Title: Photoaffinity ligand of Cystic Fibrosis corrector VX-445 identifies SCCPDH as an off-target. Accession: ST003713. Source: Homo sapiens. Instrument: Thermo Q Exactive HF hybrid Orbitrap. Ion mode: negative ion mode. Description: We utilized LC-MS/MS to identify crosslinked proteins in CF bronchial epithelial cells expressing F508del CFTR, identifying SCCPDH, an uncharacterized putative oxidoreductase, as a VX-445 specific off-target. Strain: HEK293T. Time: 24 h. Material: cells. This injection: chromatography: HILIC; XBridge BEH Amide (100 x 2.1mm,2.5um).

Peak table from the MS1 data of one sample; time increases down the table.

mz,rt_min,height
279.039,3.16,9.4e4
334.097,3.16,2.3e4
106.040,3.18,5.3e4
304.063,3.18,3.6e4
357.125,3.18,3.5e4
281.036,3.18,3.3e4
269.026,3.19,2.2e4
333.094,3.19,1.5e5
243.062,3.20,1.1e5
302.066,3.20,1.2e5
162.042,3.20,2.8e4
116.035,3.21,2.5e4
356.121,3.22,2.2e5
289.068,3.23,3.1e4
357.055,3.24,3.0e4
134.046,3.25,1.6e5
175.024,3.27,2.7e4
313.099,3.29,3.3e4
243.968,3.29,2.1e5
116.928,3.29,1.5e5
100.933,3.29,9.1e4
171.946,3.29,7.7e4
99.926,3.29,7.4e4
155.951,3.29,3.4e4
112.051,3.29,2.9e4
115.920,3.29,2.6e4
144.923,3.29,2.6e4
469.781,3.29,2.4e4
244.968,3.29,2.2e4
331.079,3.31,2.3e4
199.022,3.32,1.2e5
201.088,3.32,2.7e4
329.085,3.33,3.5e4
354.106,3.34,5.8e4
106.041,3.34,1.1e5
197.006,3.35,4.5e4
230.960,3.36,2.5e4
151.025,3.38,1.3e5
200.986,3.38,3.2e4
261.088,3.39,2.0e5
106.041,3.40,1.2e5
154.996,3.40,2.4e4
88.012,3.41,3.2e4
106.040,3.46,1.8e5
157.036,3.56,1.5e5
106.041,3.57,4.7e4
106.041,3.59,9.0e4
106.041,3.63,6.4e4
173.045,3.68,7.0e4
106.041,3.69,9.1e4
106.041,3.70,7.5e4
307.112,3.76,2.9e4
142.050,3.77,4.0e4
106.041,3.80,8.3e4
282.156,3.83,2.4e4
157.011,3.85,1.6e5
194.103,3.85,1.6e5
245.114,3.85,2.3e4
106.040,3.86,4.7e4
75.009,3.87,6.1e4
129.975,3.87,2.3e4
94.981,3.88,7.8e4
186.922,3.88,2.4e4
248.960,3.89,2.6e4
174.001,3.89,1.1e5
146.938,3.89,7.0e4
224.999,3.89,4.3e4
200.998,3.90,3.0e4
180.973,3.91,2.6e4
128.996,3.91,3.8e4
273.017,3.91,6.0e4
176.998,3.91,5.7e4
146.923,3.91,3.9e4
250.995,3.91,3.4e4
254.990,3.91,2.9e4
171.007,3.92,2.4e4
238.995,3.92,2.6e4
257.005,3.93,2.7e4
94.995,3.93,9.3e4
335.013,3.93,2.6e4
182.987,3.94,2.4e4
152.996,3.94,4.8e4
286.996,3.94,3.2e4
205.009,3.94,2.6e4
132.990,3.94,2.6e4
212.998,3.94,2.5e4
214.993,3.94,2.4e4
215.023,3.94,1.0e5
189.931,3.94,2.8e4
236.999,3.94,2.7e4
223.020,3.95,3.7e4
323.013,3.96,6.3e4
206.988,3.96,2.7e4
235.926,3.96,5.4e4
142.992,3.96,2.8e4
145.050,3.97,4.7e4
187.047,3.97,2.8e4
144.991,3.97,8.2e4
208.072,3.97,5.9e4
144.041,3.97,5.7e4
127.000,3.97,4.1e4
159.007,3.97,3.4e4
247.000,3.97,2.7e4
134.864,3.98,1.6e5
136.862,3.98,8.2e4
170.987,3.98,6.4e4
219.068,3.98,5.7e4
107.025,3.98,4.8e4
305.023,3.98,4.2e4
121.040,3.98,2.4e4
167.055,3.98,7.2e4
209.004,3.98,5.9e4
241.010,3.99,7.1e4
145.007,3.99,2.4e4
214.152,3.99,2.4e4
369.035,3.99,2.4e4
134.865,3.99,1.0e5
106.040,3.99,4.8e4
162.982,3.99,4.0e4
98.907,3.99,3.0e4
230.989,3.99,2.2e4
139.984,4.00,1.6e5
259.001,4.00,7.6e4
255.026,4.00,3.4e4
73.029,4.00,2.9e4
191.013,4.00,2.8e4
136.861,4.00,2.4e4
174.998,4.00,2.3e4
262.130,4.00,3.5e4
333.018,4.01,3.3e4
188.092,4.01,2.4e4
140.985,4.01,2.3e4
213.148,4.01,1.8e5
144.102,4.01,4.3e4
214.033,4.01,3.8e4
271.001,4.01,2.3e4
106.041,4.02,6.2e4
83.025,4.02,2.6e4
449.023,4.02,2.3e4
233.004,4.03,2.8e4
269.006,4.03,2.5e4
164.996,4.03,2.5e4
84.009,4.03,2.4e4
365.024,4.04,2.7e4
190.928,4.04,1.1e5
212.998,4.04,2.4e4
95.025,4.04,2.2e4
92.996,4.05,1.3e5
160.841,4.05,6.5e4
192.928,4.05,4.6e4
337.029,4.06,3.6e4
162.838,4.07,6.7e4
164.835,4.07,2.2e4
146.965,4.08,6.7e4
235.000,4.08,2.2e4
106.041,4.09,5.3e4
475.023,4.14,2.2e4
407.037,4.16,5.2e4
383.075,4.16,3.7e4
189.040,4.17,3.6e4
334.057,4.17,9.8e4
416.992,4.18,2.7e4
361.094,4.19,3.9e4
565.113,4.22,1.7e5
385.055,4.22,3.7e4
815.202,4.22,3.7e4
837.184,4.22,3.3e4
544.134,4.22,7.6e4
542.134,4.22,3.0e4
339.049,4.22,2.1e5
633.101,4.23,4.9e4
432.131,4.23,3.6e4
160.061,4.24,1.3e5
187.860,4.26,4.7e4
189.858,4.26,3.3e4
141.867,4.26,2.3e4
623.072,4.26,3.4e4
433.900,4.26,2.4e4
329.020,4.26,8.8e4
315.833,4.26,5.0e4
601.090,4.26,4.8e4
317.830,4.26,3.3e4
261.892,4.27,2.4e4
112.985,4.28,2.1e5
127.869,4.28,1.7e5
92.928,4.28,2.0e5
198.808,4.28,1.7e5
364.997,4.28,3.2e4
366.994,4.28,2.2e4
158.846,4.29,2.2e5
213.889,4.29,7.1e4
197.802,4.29,6.1e4
183.834,4.29,4.4e4
163.846,4.30,5.7e4
579.108,4.30,2.2e5
127.870,4.30,2.2e5
181.837,4.30,1.8e5
179.840,4.30,1.5e5
215.868,4.30,5.3e4
161.849,4.30,5.1e4
129.867,4.30,3.6e4
199.799,4.30,3.4e4
168.077,4.30,3.1e4
123.877,4.30,2.3e4
209.833,4.30,1.4e5
215.886,4.30,5.4e4
102.019,4.30,3.5e4
203.844,4.30,3.3e4
199.809,4.30,2.7e4
306.041,4.31,7.3e4
273.066,4.31,4.6e4
199.810,4.31,3.6e4
168.836,4.31,2.7e4
256.994,4.31,2.3e4
217.865,4.31,3.2e4
280.070,4.31,3.1e4
270.065,4.32,1.9e5
267.074,4.32,6.6e4
78.959,4.32,3.9e4
139.019,4.33,1.2e5
197.802,4.33,7.5e4
134.894,4.33,2.2e5
349.013,4.33,4.2e4
275.071,4.33,2.2e4
299.866,4.34,3.8e4
96.969,4.34,2.3e5
481.013,4.34,2.7e4
201.040,4.34,2.6e4
195.814,4.35,1.3e5
331.022,4.35,2.5e4
192.076,4.35,3.7e4
513.019,4.35,3.2e4
195.805,4.36,7.1e4
168.835,4.36,3.4e4
159.844,4.36,2.2e5
166.832,4.36,1.9e5
136.862,4.36,1.0e5
257.826,4.36,4.1e4
226.048,4.36,2.9e4
165.836,4.37,6.2e4
399.009,4.37,3.3e4
302.991,4.37,2.5e4
351.102,4.37,6.2e4
220.987,4.37,4.6e4
367.003,4.37,3.5e4
185.006,4.37,2.6e4
163.839,4.37,2.1e5
308.116,4.37,6.6e4
128.034,4.37,3.0e4
309.108,4.37,2.6e4
197.860,4.37,2.3e4
167.834,4.37,2.2e4
134.865,4.38,1.1e5
168.835,4.38,5.0e4
102.056,4.38,4.8e4
387.079,4.38,2.9e4
136.861,4.38,2.5e4
381.019,4.38,3.2e4
217.013,4.38,3.1e4
78.959,4.39,1.1e5
208.934,4.39,1.1e5
299.016,4.39,5.1e4
229.134,4.39,3.8e4
123.901,4.39,2.7e4
171.003,4.39,2.4e4
202.802,4.39,3.4e4
188.981,4.39,2.5e4
387.026,4.39,2.5e4
253.827,4.40,1.9e5
463.022,4.40,3.6e4
297.823,4.40,2.9e4
418.996,4.40,2.4e4
159.844,4.40,2.4e5
221.842,4.40,1.7e5
261.813,4.40,1.3e5
285.000,4.40,5.1e4
334.997,4.40,3.6e4
413.025,4.40,2.8e4
525.303,4.40,2.6e4
363.029,4.40,2.4e4
174.998,4.40,2.2e4
258.819,4.40,1.8e5
187.072,4.40,5.4e4
210.930,4.40,3.7e4
199.809,4.40,3.1e4
333.800,4.40,2.8e4
177.844,4.40,2.7e4
249.019,4.40,2.6e4
299.820,4.40,2.3e4
168.831,4.41,1.9e5
135.894,4.41,4.8e4
338.686,4.41,4.4e4
306.704,4.41,2.9e4
155.865,4.41,1.9e5
524.300,4.41,8.0e4
342.680,4.41,6.2e4
172.829,4.41,4.0e4
172.957,4.41,2.8e4
136.891,4.42,1.1e5
340.683,4.42,7.3e4
199.810,4.42,3.5e4
210.931,4.42,3.2e4
286.912,4.42,3.0e4
515.015,4.42,2.8e4
257.827,4.42,2.5e4
197.813,4.42,7.9e4
195.816,4.42,6.4e4
170.833,4.42,6.2e4
344.677,4.42,3.6e4
285.814,4.42,2.7e4
171.831,4.42,2.3e4
283.817,4.42,2.3e4
197.814,4.43,6.2e4
191.816,4.43,5.1e4
168.835,4.43,4.2e4
257.826,4.43,3.6e4
302.710,4.43,3.1e4
137.873,4.43,5.1e4
223.839,4.43,4.7e4
213.879,4.43,3.6e4
232.853,4.43,2.6e4
112.985,4.44,1.5e5
132.945,4.44,1.0e5
180.859,4.44,2.4e4
174.828,4.44,2.3e4
107.024,4.44,2.3e4
267.010,4.44,5.0e4
304.707,4.44,4.4e4
157.862,4.44,3.6e4
176.836,4.44,3.2e4
197.802,4.44,8.0e4
169.833,4.44,4.1e4
335.796,4.44,3.8e4
202.997,4.44,3.7e4
162.834,4.44,3.5e4
174.946,4.44,3.0e4
156.865,4.44,2.4e4
317.006,4.45,4.8e4
199.799,4.45,4.0e4
252.994,4.45,3.9e4
213.871,4.45,2.8e4
346.056,4.45,2.3e4
260.816,4.45,6.5e4
211.874,4.45,3.9e4
128.891,4.45,3.6e4
263.889,4.45,2.5e4
138.859,4.45,2.3e4
122.886,4.45,2.3e4
134.864,4.46,1.8e5
136.862,4.46,7.7e4
317.830,4.46,5.6e4
177.912,4.46,5.0e4
217.850,4.46,2.3e4
160.838,4.46,3.4e4
465.199,4.46,3.2e4
173.842,4.46,2.9e4
130.888,4.46,2.9e4
197.858,4.46,2.3e4
159.844,4.47,2.4e5
172.842,4.47,1.0e5
154.868,4.47,5.2e4
168.836,4.47,5.2e4
297.869,4.47,3.5e4
259.823,4.47,2.9e4
463.022,4.47,2.7e4
298.996,4.47,2.3e4
167.836,4.47,3.7e4
139.870,4.47,3.6e4
166.017,4.47,8.5e4
106.041,4.47,8.2e4
170.829,4.47,4.0e4
465.017,4.47,2.3e4
256.822,4.48,1.8e5
203.799,4.48,1.1e5
147.902,4.48,2.5e4
144.034,4.48,2.3e4
315.833,4.48,8.7e4
235.003,4.48,5.6e4
134.943,4.48,4.3e4
118.899,4.48,2.7e4
445.032,4.48,2.2e4
261.892,4.49,4.3e4
199.799,4.49,4.0e4
221.903,4.49,1.4e5
174.839,4.49,9.0e4
159.844,4.50,2.1e5
70.946,4.50,1.0e5
197.038,4.50,5.3e4
150.886,4.50,5.0e4
199.810,4.50,3.6e4
119.907,4.50,2.9e4
278.073,4.50,2.6e4
153.977,4.50,2.3e4
96.922,4.51,7.8e4
72.943,4.51,7.3e4
210.842,4.51,2.2e4
127.869,4.51,2.3e5
116.003,4.51,1.7e5
118.000,4.51,1.1e5
223.900,4.51,5.3e4
